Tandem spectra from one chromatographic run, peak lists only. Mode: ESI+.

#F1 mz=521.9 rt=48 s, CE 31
- Tall [>33%]: 325.0, 486.6
- Medium [8-33%]: 342.9, 485.6, 504.7
- Short [<8%]: 271.0, 288.9, 342.1, 503.9

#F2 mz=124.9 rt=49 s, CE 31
- Tall [>33%]: 97.2, 107.2
- Medium [8-33%]: 69.1, 81.2, 82.2, 83.1, 96.1, 106.3, 125.3
- Short [<8%]: 53.0, 57.1, 62.0, 67.0, 68.1, 72.0, 77.1, 79.1, 84.2, 95.4, 98.3, 108.1, 116.2

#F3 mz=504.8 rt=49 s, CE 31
- Tall [>33%]: 342.1, 406.0, 411.8
- Medium [8-33%]: 320.2, 325.0, 337.0, 405.2, 407.1, 444.3, 458.3, 486.3, 487.3
- Short [<8%]: 222.4, 282.0, 283.2, 303.8, 328.2, 341.4, 376.2, 379.2, 383.6, 394.2, 413.2, 418.2, 433.2, 443.1, 445.0, 489.0

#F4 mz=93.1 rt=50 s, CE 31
- Tall [>33%]: 75.2
- Short [<8%]: 57.1

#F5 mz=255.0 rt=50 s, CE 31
- Tall [>33%]: 123.2

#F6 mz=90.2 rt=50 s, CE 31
- Tall [>33%]: 62.1, 72.1
- Medium [8-33%]: 61.1
- Short [<8%]: 73.1, 90.1

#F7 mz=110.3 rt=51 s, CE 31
- Tall [>33%]: 93.1
- Short [<8%]: 67.0, 68.3, 81.1, 82.0, 83.1, 110.1

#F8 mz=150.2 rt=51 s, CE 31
- Tall [>33%]: 123.2, 132.1, 133.1, 150.1
- Medium [8-33%]: 94.2, 103.1, 104.1, 105.3, 107.2, 113.0, 121.3, 131.5
- Short [<8%]: 79.2, 85.1, 87.0, 88.2, 90.0, 91.1, 93.2, 100.2, 102.0, 106.3, 108.5, 114.9, 118.1, 119.9, 122.2, 124.1

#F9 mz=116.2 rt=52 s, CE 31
- Tall [>33%]: 70.1
- Short [<8%]: 97.1, 98.1, 116.1

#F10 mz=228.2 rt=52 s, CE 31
- Tall [>33%]: 156.1, 182.1, 210.1
- Medium [8-33%]: 110.2
- Short [<8%]: 157.2, 166.2, 183.2, 211.1

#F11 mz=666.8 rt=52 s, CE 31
- Tall [>33%]: 519.4, 533.2, 550.1, 577.4, 629.4, 649.0
- Medium [8-33%]: 404.5, 486.5, 568.0, 575.8, 630.5, 637.3, 649.7
- Short [<8%]: 531.9

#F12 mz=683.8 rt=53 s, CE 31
- Tall [>33%]: 325.3, 429.0, 486.4, 623.6, 665.9
- Medium [8-33%]: 341.3, 355.2, 398.7, 427.1, 511.1, 585.3, 650.1, 664.1
- Short [<8%]: 444.8

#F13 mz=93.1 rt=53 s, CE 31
- Tall [>33%]: 75.0
- Medium [8-33%]: 57.1

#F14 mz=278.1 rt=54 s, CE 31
- Tall [>33%]: 260.1

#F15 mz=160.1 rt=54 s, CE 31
- Tall [>33%]: 60.1, 101.1
- Short [<8%]: 55.1, 61.1, 83.1, 102.1, 114.2, 142.2

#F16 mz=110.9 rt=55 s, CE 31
- Tall [>33%]: 69.2, 83.2, 93.1
- Medium [8-33%]: 67.1, 68.1, 82.0, 111.1
- Short [<8%]: 55.3, 57.3, 65.1, 80.9, 91.4, 94.0, 95.3, 96.2

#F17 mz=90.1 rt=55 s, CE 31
- Tall [>33%]: 62.1, 72.1
- Medium [8-33%]: 61.3
- Short [<8%]: 60.2, 73.1, 90.3

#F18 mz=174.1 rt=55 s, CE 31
- Tall [>33%]: 114.1
- Medium [8-33%]: 155.8
- Short [<8%]: 70.1, 112.2, 155.1

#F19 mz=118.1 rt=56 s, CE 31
- Tall [>33%]: 72.1

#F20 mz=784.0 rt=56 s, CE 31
- Tall [>33%]: 324.9, 486.8
- Medium [8-33%]: 486.1, 648.7, 666.7
- Short [<8%]: 271.1, 288.3, 289.0, 342.9, 450.6, 484.8, 504.6

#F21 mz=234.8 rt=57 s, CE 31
- Tall [>33%]: 118.1
- Short [<8%]: 72.2, 132.1, 179.1, 189.1, 191.1, 216.4, 217.1

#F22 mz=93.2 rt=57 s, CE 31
- Tall [>33%]: 75.0
- Medium [8-33%]: 57.0
- Short [<8%]: 65.1

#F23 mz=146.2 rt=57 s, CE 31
- Tall [>33%]: 87.1, 104.1, 128.1, 129.0
- Medium [8-33%]: 60.1, 86.1
- Short [<8%]: 85.4, 88.1, 105.2, 111.1, 130.1, 146.1

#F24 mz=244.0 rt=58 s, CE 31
- Tall [>33%]: 112.2

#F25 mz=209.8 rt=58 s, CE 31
- Tall [>33%]: 139.0, 163.0, 167.1, 173.1, 191.1
- Medium [8-33%]: 112.2, 120.1, 164.1, 179.0, 181.1, 192.1
- Short [<8%]: 124.1, 125.1, 135.1, 140.2, 146.1, 147.1, 149.1, 153.1, 161.0, 165.0, 166.2, 168.2, 177.6, 182.2, 193.2, 194.3, 200.2

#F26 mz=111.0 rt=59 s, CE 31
- Tall [>33%]: 69.2, 82.1, 84.3, 94.2
- Medium [8-33%]: 83.1
- Short [<8%]: 81.1, 93.2

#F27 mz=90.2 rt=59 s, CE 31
- Tall [>33%]: 62.0, 72.1
- Medium [8-33%]: 61.3
- Short [<8%]: 56.1, 73.1

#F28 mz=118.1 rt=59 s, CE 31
- Tall [>33%]: 72.1

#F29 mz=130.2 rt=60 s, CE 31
- Tall [>33%]: 84.1, 112.0
- Short [<8%]: 70.1, 85.1, 130.2

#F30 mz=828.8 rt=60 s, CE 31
- Tall [>33%]: 324.9, 486.8, 660.0, 667.1, 730.4, 783.7, 810.2

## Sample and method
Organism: Rattus norvegicus
Instrument: Thermo Q Exactive Orbitrap
Material: brain tissue
Method: positive mode, reversed phase C18-PFP
This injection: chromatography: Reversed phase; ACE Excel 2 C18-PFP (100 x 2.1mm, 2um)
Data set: Cocaine administration and withdrawal
